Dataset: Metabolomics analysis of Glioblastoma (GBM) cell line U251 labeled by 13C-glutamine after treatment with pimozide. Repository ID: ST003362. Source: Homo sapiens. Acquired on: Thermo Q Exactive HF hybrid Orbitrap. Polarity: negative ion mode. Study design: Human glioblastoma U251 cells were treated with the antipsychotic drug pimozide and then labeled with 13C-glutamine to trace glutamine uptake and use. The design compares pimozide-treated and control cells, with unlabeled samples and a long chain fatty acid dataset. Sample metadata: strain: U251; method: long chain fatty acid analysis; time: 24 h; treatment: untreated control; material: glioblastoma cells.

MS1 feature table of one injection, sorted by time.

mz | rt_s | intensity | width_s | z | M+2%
527.395 | 997 | 2.1e5 | 3 | 1 | -
341.270 | 1000 | 9.7e4 | 6 | - | -
739.445 | 1000 | 2.3e5 | 3 | 1 | 12
297.280 | 1000 | 3.8e5 | 6 | 1 | -
720.484 | 1001 | 3.4e5 | 5 | 1 | 29
734.499 | 1001 | 1.6e5 | 4 | 1 | 27
466.427 | 1001 | 2.4e5 | 3 | 1 | -
744.483 | 1002 | 1.5e5 | 4 | 1 | 25
758.501 | 1002 | 9.6e4 | 6 | - | -
327.291 | 1003 | 1.5e5 | 3 | 1 | -
481.333 | 1003 | 3.0e5 | 4 | 1 | 7
444.316 | 1003 | 8.7e4 | 6 | 1 | -
794.558 | 1003 | 4.9e5 | 3 | 1 | 15
723.560 | 1004 | 9.6e4 | 4 | - | -
735.572 | 1004 | 2.8e5 | 3 | - | -
771.578 | 1005 | 3.6e5 | 11 | - | -
736.576 | 1005 | 1.2e5 | 3 | - | -
766.573 | 1006 | 3.9e5 | 11 | 1 | 13
761.578 | 1006 | 3.5e5 | 4 | - | -
742.553 | 1006 | 2.2e5 | 4 | 1 | 11
748.563 | 1006 | 1.5e5 | 4 | - | -
785.594 | 1006 | 1.2e5 | 12 | - | -
453.395 | 1008 | 2.4e5 | 3 | 1 | -
381.302 | 1008 | 1.2e5 | 3 | 1 | -
337.302 | 1008 | 1.2e5 | 3 | 1 | -
397.333 | 1009 | 1.4e5 | 3 | - | -
680.489 | 1009 | 9.7e4 | 6 | 1 | -
343.286 | 1009 | 1.0e5 | 3 | 1 | -
786.562 | 1009 | 2.3e5 | 11 | 1 | -
761.534 | 1010 | 9.7e4 | 11 | 1 | 27
720.484 | 1011 | 2.0e5 | 6 | 1 | -
734.499 | 1012 | 9.5e4 | 6 | - | -
794.559 | 1015 | 2.6e5 | 3 | 1 | 16
539.479 | 1015 | 7.9e4 | 3 | 1 | -
383.317 | 1016 | 3.2e5 | 3 | 1 | -
311.296 | 1016 | 2.9e5 | 3 | 1 | -
381.338 | 1018 | 1.1e5 | 3 | 1 | 13
747.501 | 1018 | 1.2e5 | 3 | 1 | 25
369.302 | 1018 | 3.0e5 | 3 | 1 | -
397.333 | 1019 | 8.9e4 | 4 | 1 | -
724.516 | 1020 | 1.3e5 | 3 | 1 | 14
459.327 | 1021 | 1.9e5 | 3 | 1 | -
720.484 | 1022 | 2.0e5 | 4 | 1 | -
323.296 | 1023 | 2.9e5 | 3 | 1 | -
782.538 | 1024 | 1.3e5 | 3 | 1 | -
423.385 | 1025 | 5.8e5 | 3 | 1 | 5
423.279 | 1025 | 1.7e5 | 7 | 1 | -
706.506 | 1025 | 8.7e4 | 4 | 1 | -
759.571 | 1028 | 2.8e5 | 3 | 1 | 14
397.333 | 1028 | 2.3e5 | 3 | 1 | -
794.558 | 1029 | 2.6e5 | 3 | 1 | -
196.026 | 1031 | 2.2e5 | 3 | 1 | -
772.569 | 1031 | 1.5e5 | 2 | 1 | 12
758.552 | 1031 | 2.1e5 | 3 | - | -
467.411 | 1032 | 7.8e4 | 3 | 1 | -
383.317 | 1032 | 2.3e5 | 3 | - | -
422.365 | 1033 | 3.4e5 | 3 | 1 | -
747.568 | 1033 | 1.6e5 | 3 | 1 | 12
770.501 | 1033 | 1.3e5 | 13 | 1 | -
325.312 | 1033 | 4.8e5 | 8 | - | -
355.322 | 1034 | 9.6e4 | 4 | 1 | -
326.315 | 1034 | 1.1e5 | 8 | 1 | -
411.349 | 1035 | 1.0e5 | 4 | - | -
777.581 | 1035 | 1.3e5 | 3 | 1 | 14
763.566 | 1035 | 2.7e5 | 3 | 1 | 13
766.526 | 1035 | 1.9e5 | 4 | 1 | 13
780.540 | 1035 | 8.9e4 | 4 | 1 | 16
395.244 | 1035 | 8.6e4 | 2 | 1 | -
706.506 | 1036 | 1.4e5 | 3 | 1 | -
747.502 | 1039 | 1.8e5 | 4 | - | -
759.574 | 1039 | 8.1e4 | 3 | - | -
730.551 | 1039 | 1.3e5 | 3 | 1 | 12
716.535 | 1040 | 1.9e5 | 3 | 1 | 14
694.505 | 1040 | 8.3e4 | 3 | 1 | -
747.568 | 1042 | 4.6e5 | 3 | 1 | 18
349.312 | 1042 | 8.8e4 | 4 | - | -
761.586 | 1042 | 2.0e5 | 3 | 1 | 18
756.522 | 1042 | 3.0e5 | 3 | - | -
552.183 | 1042 | 1.2e5 | 3 | 1 | -
770.544 | 1042 | 1.1e5 | 2 | 1 | -
757.525 | 1043 | 1.4e5 | 3 | 1 | -
794.558 | 1043 | 9.6e4 | 3 | 1 | -
489.278 | 1044 | 1.8e5 | 6 | 1 | -
498.453 | 1044 | 1.4e5 | 3 | 1 | -
357.302 | 1045 | 3.5e5 | 3 | 1 | 4
725.509 | 1046 | 9.8e4 | 4 | - | -
719.501 | 1047 | 1.4e5 | 4 | - | -
459.327 | 1047 | 1.3e5 | 3 | 1 | -
771.503 | 1048 | 1.1e5 | 3 | - | -
784.516 | 1048 | 1.1e5 | 3 | 1 | -
770.501 | 1048 | 2.5e5 | 3 | - | -
772.516 | 1048 | 2.3e5 | 6 | - | -
786.531 | 1048 | 1.2e5 | 7 | - | -
782.558 | 1048 | 9.3e4 | 3 | - | -
760.516 | 1050 | 5.0e5 | 4 | 1 | 15
411.385 | 1050 | 1.4e5 | 3 | 1 | -
443.338 | 1050 | 9.5e4 | 3 | 1 | -
697.492 | 1050 | 1.4e5 | 3 | 1 | 13
773.518 | 1051 | 1.0e5 | 6 | - | -
364.322 | 1051 | 2.1e5 | 2 | 1 | -
